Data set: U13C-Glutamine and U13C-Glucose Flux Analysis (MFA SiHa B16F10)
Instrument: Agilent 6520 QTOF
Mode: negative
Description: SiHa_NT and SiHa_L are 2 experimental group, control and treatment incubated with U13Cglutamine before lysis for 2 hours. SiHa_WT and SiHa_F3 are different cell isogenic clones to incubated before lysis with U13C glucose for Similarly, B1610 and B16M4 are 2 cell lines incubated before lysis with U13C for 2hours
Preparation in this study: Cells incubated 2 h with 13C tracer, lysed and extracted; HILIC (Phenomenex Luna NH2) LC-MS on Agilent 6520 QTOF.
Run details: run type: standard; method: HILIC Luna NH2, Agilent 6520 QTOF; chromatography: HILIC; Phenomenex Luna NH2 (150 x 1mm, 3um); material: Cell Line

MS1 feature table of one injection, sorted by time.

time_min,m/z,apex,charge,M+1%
11.60,248.049,1.4e3,-,-
11.61,329.097,1.4e3,-,-
11.65,291.104,1.7e3,-,-
11.65,250.078,1.2e3,-,-
11.66,361.191,1.4e3,-,-
11.66,234.924,1.3e3,-,-
11.70,441.134,1.6e3,-,-
11.70,999.929,1.1e3,-,-
11.71,290.065,1.6e3,-,-
11.73,392.290,9.9e2,-,-
11.73,389.308,9.4e2,-,-
11.75,156.949,1.8e3,-,-
11.75,250.076,1.4e3,-,-
11.75,448.255,1.0e3,-,-
11.76,232.068,1.0e3,-,-
11.78,361.187,1.5e3,-,-
11.78,347.090,1.3e3,-,-
11.80,211.077,2.0e3,-,-
11.80,277.122,1.5e3,-,-
11.80,220.069,1.2e3,-,-
11.83,332.097,1.1e3,-,-
11.86,234.928,1.5e3,-,-
11.88,286.104,1.0e3,-,-
11.90,290.069,1.4e3,-,-
11.90,225.081,1.0e3,-,-
11.91,353.141,1.4e3,-,-
11.91,254.910,1.1e3,-,-
11.91,263.110,9.4e2,-,-
11.96,255.028,1.1e3,-,-
11.98,196.996,1.2e3,-,-
11.98,234.080,1.2e3,-,-
11.98,134.974,1.1e3,-,-
12.00,331.106,1.6e3,-,-
12.00,220.067,1.5e3,-,-
12.00,232.069,9.9e2,-,-
12.03,306.063,1.0e3,-,-
12.03,248.050,9.3e2,-,-
12.05,174.959,2.1e3,-,-
12.05,202.058,1.6e3,-,-
12.05,406.165,1.0e3,-,-
12.06,157.125,1.2e3,-,-
12.08,377.188,1.1e3,-,-
12.10,291.103,2.0e3,-,-
12.11,257.053,2.1e3,-,-
12.11,225.081,1.2e3,-,-
12.11,234.077,9.9e2,-,-
12.11,416.270,9.5e2,-,-
12.13,235.183,9.9e2,-,-
12.13,208.939,9.5e2,-,-
12.18,448.257,1.1e3,-,-
12.20,143.110,1.1e3,-,-
12.21,188.941,2.0e3,-,-
12.21,258.923,1.0e3,-,-
12.21,347.095,1.0e3,-,-
12.23,234.081,1.2e3,-,-
12.23,317.107,9.2e2,-,-
12.26,465.163,1.0e3,-,-
12.26,178.984,9.3e2,-,-
12.28,294.902,1.1e3,-,-
12.30,257.050,2.3e3,-,-
12.30,255.026,1.4e3,-,-
12.30,339.039,1.2e3,-,-
12.31,94.983,1.1e3,-,-
12.33,288.070,1.3e3,-,-
12.35,334.143,1.5e3,-,-
12.35,276.941,9.6e2,-,-
12.36,286.911,1.2e3,-,-
12.36,294.900,9.9e2,-,-
12.38,257.049,2.1e3,-,-
12.38,331.104,1.6e3,-,-
12.38,270.100,9.3e2,-,-
12.38,276.052,9.2e2,-,-
12.40,254.908,1.2e3,-,-
12.40,473.289,9.2e2,-,-
12.43,274.054,1.8e3,-,-
12.45,283.265,1.8e3,-,-
12.45,291.102,1.8e3,-,-
12.45,198.966,1.4e3,-,-
12.45,234.081,1.1e3,-,-
12.46,353.142,1.4e3,-,-
12.50,327.025,1.2e3,-,-
12.50,276.944,1.1e3,-,-
12.51,257.051,2.2e3,-,-
12.53,250.079,1.4e3,-,-
12.53,255.021,1.3e3,-,-
12.53,209.073,1.2e3,-,-
12.56,334.146,1.6e3,-,-
12.58,285.048,2.3e3,-,-
12.58,288.074,1.2e3,-,-
12.58,347.095,1.0e3,-,-
12.58,416.267,1.0e3,-,-
12.60,441.139,1.4e3,1,43
12.60,254.911,1.4e3,-,-
12.61,61.992,1.2e3,-,-
12.61,234.077,9.9e2,-,-
12.63,277.123,1.6e3,-,-
12.65,138.945,1.4e3,-,-
12.65,336.907,1.1e3,-,-
12.65,290.067,1.1e3,-,-
12.66,489.287,9.3e2,-,-
12.68,314.927,1.1e3,-,-
12.68,272.106,1.0e3,-,-
12.71,276.942,9.5e2,-,-
12.73,175.166,1.1e3,-,-
12.73,312.990,9.5e2,-,-
12.76,290.070,9.8e2,-,-
12.78,195.045,1.2e3,-,-
12.78,339.038,1.2e3,-,-
12.80,347.099,1.2e3,-,-
12.83,353.137,1.1e3,-,-
12.83,448.264,9.5e2,-,-
12.86,331.270,1.6e3,-,-
12.86,196.997,1.6e3,-,-
12.86,288.070,1.5e3,-,-
12.88,331.107,1.5e3,-,-
12.88,198.970,1.0e3,-,-
12.90,285.051,2.3e3,1,23
12.90,195.049,1.6e3,-,-
12.90,263.107,1.0e3,-,-
12.91,327.026,1.2e3,-,-
12.91,272.106,1.1e3,-,-
12.93,345.096,2.0e3,-,-
12.93,489.292,1.0e3,-,-
12.96,347.096,1.3e3,-,-
12.96,294.902,1.1e3,-,-
12.98,176.931,1.3e3,-,-
12.98,198.967,1.0e3,-,-
12.98,120.036,9.8e2,-,-
13.00,98.955,1.3e3,-,-
13.01,202.056,1.7e3,-,-
13.01,250.079,1.4e3,-,-
13.01,176.935,1.4e3,-,-
13.03,122.970,1.9e3,-,-
13.05,494.293,9.2e2,-,-
13.06,232.066,1.5e3,-,-
13.06,233.926,1.2e3,-,-
13.06,157.126,1.1e3,-,-
13.06,304.171,9.8e2,-,-
13.06,294.896,9.7e2,-,-
13.08,327.023,1.3e3,-,-
13.08,255.024,1.1e3,-,-
13.08,248.051,1.0e3,-,-
13.10,134.976,1.5e3,-,-
13.10,195.045,1.2e3,-,-
13.11,329.094,9.5e2,-,-
13.13,255.028,1.4e3,-,-
13.13,441.136,1.3e3,-,-
13.13,175.165,1.1e3,-,-
13.16,465.175,1.1e3,-,-
13.18,233.928,1.5e3,-,-
13.20,288.070,1.7e3,-,-
13.20,277.120,1.2e3,-,-
13.20,209.074,1.0e3,-,-
13.21,265.150,1.5e3,-,-
13.21,361.195,1.4e3,-,-
13.23,290.064,1.4e3,-,-
13.25,257.054,1.6e3,-,-
13.25,361.191,1.5e3,-,-
13.25,233.926,1.4e3,-,-
13.25,473.287,1.2e3,-,-
13.26,339.035,1.4e3,-,-
13.26,277.124,1.4e3,-,-
13.26,134.980,1.1e3,-,-
13.26,276.087,9.3e2,-,-
13.26,406.162,9.3e2,-,-
13.28,234.924,1.2e3,-,-
13.30,274.058,2.3e3,-,-
13.30,234.080,1.4e3,-,-
13.31,195.041,1.1e3,-,-
13.33,389.123,1.2e3,-,-
13.33,475.296,1.1e3,-,-
13.35,334.145,1.5e3,-,-
13.35,290.071,1.1e3,-,-
13.36,208.938,1.4e3,-,-
13.36,494.301,1.1e3,-,-
13.40,285.053,2.2e3,-,-
13.41,347.102,1.1e3,-,-
13.41,178.983,9.4e2,-,-
13.43,310.905,1.4e3,-,-
13.45,312.991,1.2e3,-,-
13.45,983.002,1.1e3,-,-
13.45,314.029,1.0e3,-,-
13.45,255.025,1.0e3,-,-
13.46,345.096,2.3e3,-,-
13.46,388.142,1.2e3,-,-
13.46,248.050,9.8e2,-,-
13.50,195.044,1.1e3,-,-
13.53,258.928,1.1e3,-,-
13.53,255.028,1.1e3,-,-
13.53,175.166,1.1e3,-,-
13.53,304.171,1.0e3,-,-
13.55,291.105,1.8e3,-,-
13.55,122.971,1.0e3,-,-
13.55,250.985,9.3e2,-,-
13.56,327.021,1.5e3,-,-
13.56,257.050,1.1e3,-,-
13.58,473.290,1.5e3,-,-
13.58,314.022,9.7e2,-,-
13.58,461.291,9.6e2,-,-
13.58,345.015,9.6e2,-,-
13.58,138.941,9.4e2,-,-
13.60,186.976,1.0e3,-,-
13.61,178.988,9.5e2,-,-
13.63,332.102,9.4e2,-,-
13.65,157.125,1.2e3,-,-
13.65,463.267,9.6e2,-,-
13.66,286.915,2.1e3,-,-
13.66,420.229,1.1e3,-,-
13.66,388.137,1.1e3,-,-
13.70,489.291,1.3e3,-,-
13.70,461.285,1.2e3,-,-
13.70,195.044,1.2e3,-,-
13.70,263.109,1.1e3,-,-
13.71,405.166,2.1e3,-,-
13.71,432.263,1.9e3,-,-
13.71,475.294,1.2e3,-,-
13.71,699.382,1.0e3,-,-
13.73,361.194,1.7e3,-,-
13.75,211.078,1.7e3,-,-
13.76,331.107,1.8e3,-,-
13.76,291.101,1.6e3,-,-
13.80,347.098,1.3e3,-,-
13.80,255.025,1.2e3,-,-
13.81,196.999,2.3e3,-,-
13.81,195.041,1.4e3,-,-
13.81,304.170,1.1e3,-,-
13.81,446.262,9.3e2,-,-
13.83,193.057,2.2e3,-,-
13.83,250.077,1.3e3,-,-
13.83,463.274,1.1e3,-,-
13.83,345.020,9.5e2,-,-
13.85,339.038,1.5e3,-,-
13.86,389.124,1.3e3,-,-
13.86,220.070,1.0e3,-,-
13.88,232.066,1.6e3,-,-
13.88,176.933,1.0e3,-,-
13.91,405.165,2.0e3,-,-
13.91,277.123,1.4e3,-,-
13.93,254.961,1.1e3,-,-
13.95,320.163,9.7e2,-,-
13.96,210.935,9.9e2,-,-
13.96,138.942,9.7e2,-,-
13.98,286.918,2.1e3,-,-
13.98,332.106,1.1e3,-,-
14.00,250.080,1.4e3,-,-
14.00,404.231,1.1e3,-,-
14.00,176.936,1.0e3,-,-
14.03,310.906,2.0e3,-,-
14.03,209.072,9.9e2,-,-
14.06,211.081,1.5e3,-,-
14.06,334.147,1.5e3,-,-
14.06,331.102,1.3e3,-,-
14.10,157.127,1.2e3,-,-
14.10,388.136,1.2e3,-,-
14.11,288.072,1.2e3,-,-
14.11,377.188,1.1e3,-,-
14.11,420.231,1.0e3,-,-
14.13,312.990,1.4e3,-,-
14.13,353.144,1.1e3,-,-
14.15,225.047,1.0e3,-,-
14.15,330.994,9.8e2,-,-
14.16,274.056,1.8e3,-,-
14.16,146.037,1.6e3,-,-
14.16,806.990,1.5e3,-,-
14.16,706.027,1.4e3,-,-
14.16,447.270,1.0e3,-,-
14.18,195.040,2.0e3,-,-
14.18,255.237,1.7e3,-,-
14.20,489.292,1.5e3,-,-
14.20,724.075,1.2e3,1,33
14.21,177.040,2.3e3,-,-
14.21,836.068,1.4e3,1,33
14.21,408.016,1.1e3,-,-
14.21,578.014,9.9e2,-,-
14.23,662.604,2.3e3,-,-
14.23,234.080,9.3e2,-,-
14.28,210.937,1.3e3,-,-
14.31,304.064,1.9e3,-,-
14.31,314.029,1.6e3,-,-
14.35,405.162,1.8e3,-,-
14.36,249.042,2.2e3,-,-
14.36,146.034,1.6e3,-,-
14.38,194.933,2.1e3,-,-
14.38,134.976,9.9e2,-,-
14.38,209.072,9.3e2,-,-
14.40,304.068,1.6e3,-,-
14.40,330.998,1.1e3,-,-
14.40,396.864,1.0e3,-,-
14.40,331.107,9.2e2,-,-
14.41,141.018,1.2e3,-,-
14.41,449.284,9.6e2,-,-
14.43,289.063,1.7e3,-,-
14.43,202.057,1.3e3,-,-
14.45,433.281,1.0e3,-,-
14.46,250.985,1.1e3,-,-
14.48,334.146,1.3e3,-,-
14.48,294.892,1.2e3,-,-
14.48,491.298,1.1e3,-,-
14.50,461.290,1.4e3,-,-
14.50,277.122,1.1e3,-,-
14.51,699.389,1.1e3,1,46
14.51,214.919,1.1e3,-,-
14.51,256.964,1.0e3,-,-
14.53,173.079,1.0e3,-,-
14.55,475.298,1.5e3,-,-
14.55,314.025,1.5e3,-,-
14.55,250.078,1.2e3,-,-
14.55,418.245,1.2e3,-,-
14.55,225.050,1.0e3,-,-
14.56,448.265,1.2e3,-,-
14.56,268.088,9.8e2,-,-
14.58,289.067,1.8e3,-,-
14.58,334.150,1.5e3,-,-
14.58,304.173,1.0e3,-,-
14.58,264.009,9.3e2,-,-
14.60,417.267,1.0e3,-,-
14.63,477.286,1.1e3,-,-
14.63,377.188,1.1e3,-,-
14.65,210.936,1.2e3,-,-
14.65,232.068,1.1e3,-,-
14.66,211.081,1.8e3,-,-
14.66,459.305,9.4e2,-,-
14.68,294.896,1.3e3,-,-
14.68,430.253,9.4e2,-,-
14.70,289.063,1.9e3,-,-
14.70,327.023,1.7e3,-,-
14.70,274.885,1.6e3,-,-
14.70,250.081,1.2e3,-,-
14.71,377.193,1.3e3,-,-
14.71,447.271,1.2e3,-,-
14.71,220.069,9.5e2,-,-
14.73,194.932,1.9e3,-,-
14.73,314.031,1.8e3,2,38
14.73,403.002,1.1e3,-,-
14.75,255.240,1.3e3,-,-
14.75,250.987,1.3e3,-,-
14.75,353.137,1.1e3,-,-
14.75,134.977,1.0e3,-,-
14.76,157.126,1.1e3,-,-
14.76,519.326,1.1e3,-,-
14.80,264.012,1.2e3,-,-
14.80,505.291,9.7e2,-,-
14.81,233.050,2.1e3,-,-
14.81,447.276,1.7e3,-,-
14.81,202.059,1.1e3,-,-
14.81,173.081,9.8e2,-,-
14.81,259.114,9.5e2,-,-
14.83,291.103,1.5e3,-,-
14.83,306.154,1.1e3,-,-
14.85,157.124,1.1e3,-,-
14.85,366.889,1.0e3,-,-
14.85,483.307,9.4e2,-,-
14.86,194.909,2.0e3,-,-
14.86,146.029,1.6e3,-,-
14.88,475.304,1.6e3,-,-
14.88,463.273,1.2e3,-,-
14.88,320.164,9.8e2,-,-
14.90,418.249,1.2e3,-,-
14.93,330.996,1.2e3,-,-
14.93,277.122,1.2e3,-,-
14.93,173.080,1.1e3,-,-
14.95,405.222,1.0e3,-,-
14.96,345.092,1.5e3,-,-
14.96,643.364,1.1e3,-,-
14.96,250.078,1.1e3,-,-
14.96,196.908,1.1e3,-,-
14.96,448.261,1.0e3,-,-
14.98,249.038,1.6e3,-,-
14.98,339.037,1.2e3,-,-
14.98,404.232,1.1e3,-,-
14.98,268.088,1.0e3,-,-
15.00,477.294,9.5e2,-,-
15.01,194.929,2.0e3,-,-
15.01,420.234,1.1e3,-,-
15.01,186.976,1.1e3,-,-
15.03,312.989,1.8e3,-,-
15.03,461.284,1.2e3,-,-
15.05,330.999,1.2e3,-,-
15.05,277.126,1.2e3,-,-
15.05,137.939,1.1e3,-,-
15.05,256.968,9.4e2,-,-
15.05,265.011,9.3e2,-,-
15.06,235.114,9.3e2,-,-
15.08,405.161,1.5e3,-,-
15.08,274.882,1.3e3,-,-
15.08,232.066,1.1e3,-,-
15.11,311.903,1.0e3,-,-
15.13,447.277,1.5e3,-,-
15.13,331.268,9.4e2,-,-
15.15,448.266,1.4e3,-,-
15.15,335.907,1.1e3,-,-
15.18,345.096,1.2e3,-,-
15.18,334.151,1.2e3,-,-
15.18,209.071,9.6e2,-,-
15.20,327.027,1.2e3,-,-
15.21,214.917,1.2e3,-,-
15.25,249.036,1.5e3,-,-
15.25,277.122,1.2e3,-,-
15.25,330.996,1.1e3,-,-
15.25,476.298,9.5e2,-,-
